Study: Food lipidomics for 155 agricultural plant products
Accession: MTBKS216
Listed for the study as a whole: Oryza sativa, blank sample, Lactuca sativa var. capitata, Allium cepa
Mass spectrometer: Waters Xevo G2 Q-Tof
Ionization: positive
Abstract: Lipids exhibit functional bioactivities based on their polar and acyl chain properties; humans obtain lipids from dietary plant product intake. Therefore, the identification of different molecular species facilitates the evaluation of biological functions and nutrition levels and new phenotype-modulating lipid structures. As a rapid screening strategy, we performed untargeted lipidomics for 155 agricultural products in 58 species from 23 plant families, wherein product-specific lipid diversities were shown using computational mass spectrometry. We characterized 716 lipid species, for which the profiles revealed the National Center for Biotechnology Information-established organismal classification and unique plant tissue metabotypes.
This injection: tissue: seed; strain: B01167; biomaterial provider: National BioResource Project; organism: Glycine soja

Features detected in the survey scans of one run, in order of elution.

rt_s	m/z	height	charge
192	822.566	6.2e2	-
193	422.325	1.6e3	-
193	524.394	1.2e3	-
193	478.354	1.0e3	-
193	623.485	9.3e2	-
193	450.356	9.3e2	-
193	782.566	9.2e2	-
193	567.427	8.3e2	-
193	605.476	7.6e2	-
193	209.080	7.4e2	-
193	794.513	6.0e2	-
195	429.232	2.1e3	-
195	730.500	2.1e3	-
195	388.337	1.2e3	-
195	725.453	7.8e2	-
195	778.514	5.9e2	-
196	225.110	7.6e2	-
196	237.148	7.4e2	-
196	276.145	7.2e2	-
196	139.049	6.6e2	-
197	251.186	1.3e3	-
197	756.484	1.2e3	-
197	246.168	9.9e2	-
197	304.177	8.5e2	-
197	388.346	7.9e2	-
197	197.116	7.3e2	-
197	970.688	6.1e2	-
197	163.132	6.0e2	-
198	702.492	1.5e3	-
198	141.092	6.9e2	-
198	898.776	6.9e2	-
198	269.138	6.8e2	-
198	153.092	5.8e2	-
198	171.150	1.0e3	-
198	181.126	8.2e2	-
198	899.787	8.2e2	-
198	756.556	8.1e2	-
199	777.560	8.5e2	-
199	262.165	7.8e2	-
199	255.196	5.9e2	-
201	227.127	1.8e3	-
201	701.476	1.4e3	-
201	631.498	8.9e2	-
201	728.488	8.7e2	-
201	185.117	8.5e2	-
201	974.717	6.8e2	-
201	179.107	6.8e2	-
201	274.168	6.5e2	-
201	255.124	5.9e2	-
201	193.144	5.9e2	-
202	817.558	1.5e3	-
202	405.295	9.1e2	-
202	115.077	8.1e2	-
202	641.510	7.1e2	-
204	211.134	1.7e3	-
204	672.483	1.4e3	-
204	255.156	6.8e2	-
206	809.549	6.2e2	-
208	974.732	1.8e3	-
208	213.112	7.0e2	-
208	972.720	7.0e2	-
208	267.148	6.8e2	-
210	972.704	7.7e2	1
210	181.124	7.0e2	-
210	826.578	6.8e2	-
210	318.194	6.2e2	-
212	228.197	1.8e3	-
212	651.521	1.6e3	-
212	211.131	1.4e3	-
212	477.370	1.1e3	-
212	782.567	9.7e2	-
212	977.731	7.6e2	-
212	171.154	7.2e2	-
214	478.363	9.1e2	-
214	167.107	8.3e2	-
214	201.114	7.2e2	-
214	244.159	6.8e2	-
214	151.098	6.2e2	-
214	245.138	6.0e2	-
214	199.170	5.9e2	-
216	727.486	1.4e3	-
216	976.741	1.2e3	-
216	155.109	9.3e2	-
216	275.159	7.8e2	-
218	416.370	1.8e3	-
220	613.484	2.1e3	-
220	171.148	8.7e2	-
222	433.329	2.3e3	-
222	488.397	1.4e3	-
222	433.371	1.2e3	-
222	782.531	1.2e3	-
222	649.530	1.1e3	-
226	912.574	1.5e3	-
226	255.160	5.6e2	-
228	864.552	2.1e3	-
228	959.740	9.0e2	-
232	888.451	9.0e2	-
234	650.530	2.1e3	-
237	577.511	2.1e3	-
239	960.743	2.1e3	-
239	768.457	6.1e2	-
241	782.271	1.6e3	-
241	773.527	6.6e2	-
249	961.746	1.5e3	1
251	713.507	1.9e3	-
253	184.074	1.6e3	-
257	960.754	2.0e3	1
257	775.546	1.8e3	-
257	433.369	1.6e3	-
259	170.126	8.9e2	-
259	427.367	6.5e2	-
259	776.578	5.8e2	-
261	998.710	7.7e2	-
261	999.726	6.6e2	-
263	707.542	2.1e3	-
263	938.685	1.3e3	-
263	167.108	7.0e2	-
263	830.625	5.7e2	-
265	945.744	9.1e2	-
265	779.538	6.2e2	-
267	769.557	2.3e3	-
267	962.764	1.9e3	1
267	775.580	1.8e3	-
267	974.724	1.7e3	-
267	880.620	1.3e3	-
267	213.109	7.7e2	-
267	1009.746	7.4e2	-
267	115.075	6.6e2	-
267	975.703	6.5e2	-
267	605.544	6.3e2	-
267	801.600	5.9e2	-
269	712.482	1.6e3	-
269	427.384	1.3e3	1
269	444.407	9.5e2	-
269	420.319	8.2e2	-
269	155.111	7.4e2	-
269	710.477	7.0e2	-
269	171.103	7.0e2	-
269	201.112	5.8e2	-
271	227.128	2.0e3	-
271	1016.740	1.3e3	1
271	959.752	1.1e3	-
273	279.162	2.1e3	-
273	228.197	1.7e3	-
273	262.161	7.0e2	-
273	260.151	6.5e2	-
276	963.670	2.2e3	-
276	169.087	1.8e3	-
276	959.706	1.3e3	-
276	920.718	6.0e2	-
278	846.656	1.1e3	-
278	916.706	9.3e2	-
280	976.737	1.4e3	-
280	155.108	7.7e2	-
282	939.726	1.0e3	-
284	860.663	8.0e2	-
285	925.715	2.3e3	-
285	921.746	1.8e3	-
285	992.725	1.2e3	-
285	183.103	1.2e3	-
285	757.570	8.8e2	-
285	816.575	7.7e2	-
285	197.153	6.6e2	-
285	309.229	6.4e2	-
287	647.541	1.6e3	-
287	734.572	1.4e3	-
287	948.740	7.4e2	-
287	371.310	7.0e2	-
287	945.664	5.8e2	-
289	188.959	1.5e3	-
289	399.349	7.7e2	-
289	772.570	7.5e2	-
289	269.248	6.7e2	-
289	207.158	6.4e2	-
291	956.709	1.4e3	-
291	211.133	1.2e3	-
291	965.704	9.4e2	-
291	153.090	6.7e2	-
291	274.166	6.3e2	-
293	170.130	2.3e3	-
293	960.748	2.2e3	1
293	938.701	2.0e3	1
293	149.931	1.9e3	-
293	690.504	1.5e3	-
293	762.579	1.4e3	1
293	713.485	1.3e3	-
293	139.042	8.7e2	-
293	185.119	8.2e2	-
293	119.090	7.9e2	-
293	983.778	7.6e2	-
293	710.472	7.1e2	-
294	803.649	2.2e3	-
294	149.025	1.9e3	-
294	917.716	1.7e3	-
294	213.118	6.8e2	-
294	123.082	6.5e2	-
294	157.087	5.8e2	-
295	916.726	2.2e3	-
295	996.688	1.6e3	-
295	193.143	9.7e2	-
296	279.159	2.1e3	-
296	948.695	2.1e3	-
296	760.569	1.9e3	-
296	781.568	1.5e3	-
296	785.596	1.4e3	-
296	947.780	1.2e3	-
296	562.522	1.1e3	-
296	799.593	9.2e2	-
296	830.587	9.2e2	-
296	213.148	7.8e2	-
296	899.691	6.8e2	-
296	985.787	6.6e2	-
296	891.712	5.9e2	-
297	842.601	2.2e3	1
297	630.454	1.4e3	-
297	957.723	1.4e3	-
297	964.674	1.1e3	-
297	968.757	9.7e2	-
297	313.272	9.1e2	-
297	931.701	8.4e2	-
299	758.639	2.2e3	-
299	956.724	2.0e3	1
299	251.185	1.4e3	-
301	936.653	2.3e3	1
301	337.272	1.1e3	-
303	705.585	1.8e3	-
303	906.710	1.3e3	-
303	399.346	7.3e2	-
303	890.692	6.7e2	-
303	103.113	5.8e2	-
305	759.574	1.8e3	-
305	641.493	1.2e3	-
305	939.688	7.1e2	-
305	420.327	6.8e2	-
305	623.520	6.1e2	-
305	697.469	5.9e2	-
307	962.747	1.0e3	-
307	785.585	9.3e2	-
307	255.157	9.1e2	-
307	695.446	8.9e2	-
307	886.709	8.5e2	-
307	596.518	7.8e2	-
309	783.562	2.0e3	-
309	930.763	1.4e3	-
309	712.516	1.0e3	-
309	969.772	9.7e2	-
309	193.143	8.9e2	-
309	896.785	6.8e2	-
309	201.115	6.4e2	-
311	934.732	1.8e3	-
311	804.650	1.5e3	-
311	805.635	1.1e3	-
311	856.596	1.0e3	-
311	877.709	1.0e3	-
311	213.111	8.6e2	-
313	950.722	1.7e3	-
313	902.745	1.2e3	-
313	209.116	9.7e2	-
313	151.096	9.2e2	-
313	260.148	8.7e2	-
313	956.744	8.1e2	-
313	914.709	7.4e2	-
313	229.143	6.9e2	-
315	963.762	2.0e3	-
315	898.709	1.3e3	-
315	916.701	9.9e2	-
315	983.763	7.8e2	-
315	938.698	5.8e2	-
317	783.576	1.9e3	-
317	850.649	1.8e3	-
317	269.245	8.6e2	-
317	691.499	7.3e2	-
317	759.630	5.7e2	-
319	639.566	2.3e3	-
319	790.644	2.3e3	-
319	741.616	1.9e3	-
319	688.491	7.6e2	-
319	792.650	5.8e2	-
321	891.701	1.9e3	-
321	427.379	1.8e3	-
321	952.723	1.5e3	-
321	947.673	1.4e3	-
321	967.716	1.3e3	-
321	728.613	6.8e2	-
321	239.132	5.9e2	-
323	829.662	1.6e3	-
323	171.148	1.2e3	-
323	917.715	1.1e3	-
323	963.709	7.3e2	-
323	155.109	6.8e2	-
323	905.754	6.5e2	-
323	288.182	6.4e2	-
325	657.485	1.7e3	-
325	697.481	1.5e3	-
325	936.747	1.3e3	-
325	783.566	1.2e3	-
325	851.707	9.8e2	-
325	931.742	7.9e2	-
325	246.170	5.7e2	-
327	712.490	2.2e3	-
327	859.624	1.5e3	-
327	930.775	1.3e3	-
327	870.622	9.9e2	-
327	781.548	8.5e2	-
327	205.088	7.7e2	-
327	444.396	7.4e2	-
329	715.508	1.8e3	-
329	932.775	1.2e3	-
329	889.700	1.2e3	-
329	945.637	9.8e2	-
329	193.147	9.1e2	-
329	650.575	6.1e2	-
331	147.932	2.0e3	-
331	938.740	1.9e3	1
331	169.084	1.7e3	-
331	946.658	1.6e3	-
331	939.729	9.1e2	-
331	393.287	8.7e2	-
331	896.755	8.5e2	-
331	953.771	8.5e2	-
331	691.521	7.3e2	-
332	420.319	1.2e3	-
332	123.083	7.6e2	-
334	743.635	1.7e3	-
334	855.677	1.5e3	-
334	961.771	1.3e3	-
334	960.787	8.0e2	-
334	338.340	6.7e2	-
334	167.110	6.1e2	-
334	223.134	5.9e2	-
335	758.568	1.7e3	-
335	883.697	1.4e3	1
335	907.700	1.3e3	-
335	845.667	1.2e3	-
335	229.146	6.3e2	-
337	942.766	1.6e3	-
337	251.187	1.4e3	-
337	802.641	1.3e3	-
337	959.763	1.3e3	-
337	188.961	1.3e3	-
337	787.588	1.2e3	-
337	931.788	9.5e2	-
337	141.092	8.1e2	-
337	255.159	7.3e2	-
337	875.710	7.1e2	-
339	891.703	1.7e3	-
339	894.723	1.2e3	1
339	984.749	9.6e2	-
339	956.754	9.3e2	-
339	688.499	8.7e2	-
342	876.721	1.6e3	1
342	1042.819	1.3e3	-
342	964.741	1.2e3	-
342	888.727	1.1e3	1
342	962.709	8.2e2	-
342	783.583	7.7e2	-
344	955.770	1.1e3	-
344	982.786	1.1e3	-
346	188.959	1.3e3	-
346	873.661	1.2e3	-
346	691.500	1.1e3	-
346	171.147	8.5e2	-
346	921.655	5.8e2	-
348	987.786	1.3e3	1
348	195.124	8.4e2	-
350	975.781	1.7e3	-
350	974.776	1.6e3	-
350	828.661	1.3e3	-
350	873.612	1.1e3	-
350	783.653	9.6e2	-
350	157.085	6.5e2	-
350	187.100	5.8e2	-
352	664.583	1.8e3	-
352	758.565	1.5e3	-
352	782.554	1.5e3	-
352	964.729	1.2e3	-
352	976.814	1.0e3	-
352	957.767	9.5e2	-
352	1007.774	8.5e2	-
352	912.709	7.9e2	-
352	1016.824	6.3e2	-
354	740.619	2.2e3	1
354	909.743	2.0e3	-
354	974.812	1.7e3	-
354	928.591	1.6e3	-
354	895.714	1.5e3	-
354	958.781	1.1e3	-
354	1017.725	1.1e3	-
354	1016.740	8.7e2	-
354	860.625	8.2e2	-
354	705.588	7.6e2	-
354	155.108	7.4e2	-
354	939.743	5.7e2	-
356	956.793	2.1e3	-
356	1044.830	1.2e3	-
356	961.738	1.0e3	-
356	949.794	1.0e3	-
356	1012.813	6.6e2	-
356	1010.787	5.8e2	-
358	916.728	1.9e3	-
